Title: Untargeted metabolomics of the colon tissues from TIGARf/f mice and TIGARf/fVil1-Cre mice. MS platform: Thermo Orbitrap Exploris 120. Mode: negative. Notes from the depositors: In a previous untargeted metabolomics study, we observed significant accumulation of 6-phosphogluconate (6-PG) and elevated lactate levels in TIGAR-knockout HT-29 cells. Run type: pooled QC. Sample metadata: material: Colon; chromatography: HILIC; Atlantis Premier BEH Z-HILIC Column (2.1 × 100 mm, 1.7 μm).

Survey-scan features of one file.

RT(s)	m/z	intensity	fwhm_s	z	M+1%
4	168.989	2.5e6	2	-	-
5	85.004	4.8e5	4	-	-
8	116.929	4.1e5	2	-	-
9	141.017	1.8e6	9	-	-
9	168.989	2.5e6	6	-	-
10	85.004	4.8e5	3	1	2
13	116.929	4.3e5	8	-	-
13	141.017	1.8e6	4	-	-
15	168.989	2.4e6	5	-	-
17	85.004	4.5e5	1	-	-
17	168.989	2.4e6	1	-	-
18	89.024	5.9e5	17	-	-
18	85.004	4.7e5	4	-	-
19	168.989	2.4e6	2	-	-
20	165.041	4.1e6	1	-	-
20	141.017	2.1e6	5	-	-
20	666.060	6.9e5	2	1	46
20	655.421	2.7e6	2	1	41
20	407.295	1.0e6	2	1	41
20	915.599	7.9e5	2	1	56
20	787.191	4.5e5	1	-	-
20	773.588	4.2e5	2	1	61
20	168.989	3.0e6	9	-	-
20	555.286	2.8e6	1	1	37
20	661.439	2.6e6	2	1	50
20	659.166	7.6e5	1	1	35
20	595.153	7.3e5	1	-	-
20	723.178	6.6e5	1	1	28
20	85.004	5.8e5	2	-	-
20	564.344	5.6e5	2	-	-
20	571.260	5.1e5	1	-	-
20	443.247	2.6e6	2	1	20
20	445.368	9.5e5	1	1	26
20	417.337	6.2e5	1	-	-
20	969.553	6.1e5	1	-	-
20	94.282	5.2e5	1	-	-
20	518.267	5.0e5	2	-	-
20	505.051	4.8e5	1	-	-
20	531.141	4.2e5	1	-	-
21	558.260	4.8e6	2	1	31
21	437.290	4.2e6	2	1	31
21	434.266	3.9e6	2	-	-
21	413.290	2.9e6	2	1	21
21	74.991	2.8e6	3	-	-
21	439.306	2.7e6	1	1	23
21	415.306	2.3e6	2	1	44
21	534.263	1.9e6	2	-	-
21	93.001	1.7e6	2	-	-
21	166.040	1.6e6	2	-	-
21	461.363	1.6e6	2	-	-
21	843.518	1.5e6	2	-	-
21	461.290	1.3e6	1	-	-
21	327.146	1.1e6	2	-	-
21	388.155	9.9e5	2	-	-
21	417.322	8.1e5	1	-	-
21	537.262	6.8e5	2	-	-
21	845.532	6.7e5	1	-	-
21	839.487	5.3e5	1	-	-
21	425.306	4.7e5	2	-	-
21	750.127	4.5e5	1	-	-
21	447.064	4.8e6	2	1	38
21	267.142	4.5e6	2	-	-
21	465.304	3.6e6	1	1	23
21	301.166	3.4e6	2	-	-
21	337.311	2.4e6	3	-	-
21	819.518	2.2e6	2	1	51
21	501.358	2.1e6	2	1	33
21	818.506	1.8e6	2	-	-
21	238.037	1.8e6	2	-	-
21	413.267	1.8e6	1	-	-
21	462.205	1.7e6	2	-	-
21	314.078	1.4e6	1	-	-
21	447.347	1.4e6	2	-	-
21	92.022	1.3e6	2	-	-
21	433.214	1.3e6	1	-	-
21	389.290	1.1e6	2	-	-
21	301.111	1.1e6	1	-	-
21	477.358	1.0e6	2	-	-
21	167.038	1.0e6	2	-	-
21	226.007	9.7e5	2	-	-
21	433.140	9.7e5	2	-	-
21	150.009	8.5e5	2	-	-
21	433.066	8.3e5	1	-	-
21	581.050	7.6e5	2	1	54
21	676.108	6.4e5	1	-	-
21	507.288	6.1e5	1	-	-
21	389.158	5.9e5	1	-	-
21	435.348	4.8e5	1	-	-
21	167.020	4.8e5	1	-	-
21	134.895	4.6e5	1	-	-
21	602.089	4.6e5	1	-	-
21	298.046	4.6e6	3	-	-
21	841.502	3.1e6	2	1	55
21	311.296	3.0e6	2	-	-
21	250.145	2.1e6	2	-	-
21	367.321	1.9e6	2	-	-
21	533.385	1.9e6	5	1	34
21	235.170	1.8e6	2	-	-
21	335.296	1.8e6	3	-	-
21	507.031	1.7e6	2	1	38
21	793.502	1.7e6	3	-	-
21	437.240	1.3e6	1	-	-
21	513.322	1.3e6	2	-	-
21	431.032	1.3e6	2	-	-
21	531.369	1.2e6	2	-	-
21	443.316	1.1e6	2	-	-
21	375.024	9.4e5	1	-	-
21	463.379	9.0e5	1	-	-
21	795.517	8.4e5	1	-	-
21	656.501	3.8e6	1	1	56
21	355.264	3.7e6	3	-	-
21	479.283	2.4e6	2	-	-
21	627.499	2.3e6	2	1	58
21	387.251	2.2e6	2	-	-
21	365.267	1.8e6	4	-	-
21	208.026	1.5e6	1	-	-
21	116.929	1.2e6	2	-	-
21	706.516	1.1e6	1	-	-
21	227.004	6.5e5	2	-	-
22	817.502	3.6e6	4	-	-
22	295.264	3.4e6	4	-	-
22	482.287	3.1e6	2	-	-
22	211.134	2.8e6	3	-	-
22	375.042	2.7e6	3	-	-
22	475.262	2.4e6	2	-	-
22	412.210	2.4e6	2	-	-
22	678.485	2.3e6	2	1	54
22	695.452	2.1e6	1	-	-
22	353.305	1.8e6	4	-	-
22	459.230	1.6e6	2	-	-
22	531.332	1.5e6	2	-	-
22	654.485	1.5e6	2	-	-
22	395.243	1.1e6	5	-	-
22	607.471	2.7e6	3	-	-
22	484.303	2.1e6	3	-	-
22	441.301	1.9e6	1	-	-
22	631.471	1.5e6	2	-	-
22	481.299	1.5e6	2	-	-
22	75.808	1.1e6	1	-	-
22	299.044	3.3e6	4	-	-
22	293.179	3.3e6	2	-	-
22	339.290	2.5e6	4	-	-
22	739.587	2.3e6	2	-	-
22	629.455	2.0e6	1	-	-
22	606.932	1.8e6	4	-	-
22	191.181	1.7e6	2	-	-
22	581.455	1.6e6	4	-	-
23	341.269	3.1e6	4	-	-
23	315.058	3.0e6	3	-	-
23	229.196	2.5e6	2	-	-
23	293.249	2.4e6	3	-	-
23	401.281	1.6e6	3	-	-
23	226.025	1.6e6	3	-	-
23	583.471	1.4e6	3	-	-
23	737.572	1.3e6	2	-	-
23	237.150	3.7e6	2	-	-
23	157.024	1.8e6	2	-	-
23	669.437	1.4e6	2	-	-
23	70.312	1.3e6	3	-	-
23	291.233	1.3e6	3	-	-
23	299.202	3.9e6	3	-	-
23	459.348	3.0e6	1	-	-
23	184.984	2.3e6	1	-	-
23	341.305	1.7e6	4	-	-
23	325.275	5.1e6	2	-	-
23	249.150	4.9e6	3	-	-
23	311.259	3.8e6	4	-	-
23	347.259	3.1e6	4	-	-
23	434.237	2.2e6	3	-	-
23	520.372	2.1e6	4	-	-
23	409.236	2.0e6	5	-	-
23	205.196	1.6e6	3	-	-
24	291.197	4.9e6	2	-	-
24	388.252	3.9e6	3	-	-
24	362.172	2.7e6	1	-	-
24	557.457	2.4e6	4	-	-
24	361.235	5.0e6	5	-	-
24	300.026	3.8e6	3	-	-
24	239.202	2.7e6	3	-	-
24	243.070	1.8e6	1	-	-
24	606.922	1.7e6	2	-	-
24	270.252	1.6e6	4	-	-
24	364.254	1.2e6	2	-	-
24	251.202	5.0e6	3	-	-
24	313.275	4.4e6	2	-	-
24	385.235	4.1e6	5	-	-
24	615.390	3.0e6	1	-	-
24	386.237	2.5e6	3	-	-
24	323.259	2.5e6	3	-	-
24	814.560	1.5e6	1	-	-
24	150.009	1.1e6	1	-	-
24	287.165	4.8e6	2	-	-
24	249.186	3.1e6	3	-	-
24	301.023	2.7e6	3	-	-
24	343.227	2.5e6	3	-	-
25	237.186	4.2e6	2	-	-
25	362.236	3.0e6	3	-	-
25	317.212	2.8e6	3	-	-
25	816.576	2.5e6	6	1	60
25	841.579	1.9e6	5	-	-
